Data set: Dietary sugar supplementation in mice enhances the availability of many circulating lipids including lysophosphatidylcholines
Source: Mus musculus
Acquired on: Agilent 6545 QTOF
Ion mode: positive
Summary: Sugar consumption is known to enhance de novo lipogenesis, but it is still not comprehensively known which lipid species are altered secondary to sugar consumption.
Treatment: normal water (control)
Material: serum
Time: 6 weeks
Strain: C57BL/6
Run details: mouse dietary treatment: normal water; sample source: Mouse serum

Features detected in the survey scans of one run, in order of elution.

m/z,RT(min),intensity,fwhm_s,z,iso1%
319.2,2.88,4.3e2,3,-,-
214.9,2.91,4.0e2,9,-,-
184.1,2.91,3.5e2,5,-,-
606.3,2.92,3.3e2,4,-,-
277.2,2.93,5.5e2,26,-,-
522.2,2.93,4.1e2,6,-,-
592.3,2.95,3.9e2,7,-,-
230.2,2.96,3.4e2,3,-,-
390.9,2.96,4.1e2,4,-,-
760.5,2.96,3.4e2,5,-,-
631.9,2.96,2.7e2,4,-,-
278.2,2.97,7.9e2,8,-,-
449.2,2.97,5.2e2,9,-,-
287.2,2.97,3.3e2,2,-,-
446.3,2.99,3.4e2,4,-,-
566.3,3.00,4.6e2,4,-,-
609.4,3.00,3.6e2,10,-,-
565.9,3.01,4.4e2,9,-,-
487.4,3.02,7.3e2,11,-,-
658.5,3.03,4.7e2,12,-,-
603.4,3.05,4.7e2,8,-,-
468.3,3.05,3.7e2,5,-,-
387.2,3.05,3.5e2,5,-,-
733.6,3.05,2.6e2,3,-,-
501.4,3.05,1.4e3,7,1,31
587.9,3.05,4.1e2,6,-,-
587.4,3.05,4.1e2,12,-,-
487.4,3.06,8.3e2,3,-,-
515.4,3.06,7.3e2,11,-,-
581.4,3.06,4.1e2,8,-,-
258.3,3.07,5.1e2,8,-,-
565.4,3.08,6.7e2,15,-,-
732.5,3.08,5.3e2,12,-,-
543.8,3.08,4.1e2,6,-,-
581.9,3.08,3.4e2,4,-,-
264.2,3.10,1.5e3,5,1,23
219.2,3.10,8.0e2,6,-,-
486.3,3.11,8.9e2,8,-,-
334.2,3.12,1.1e3,6,-,-
500.3,3.12,8.8e2,6,-,-
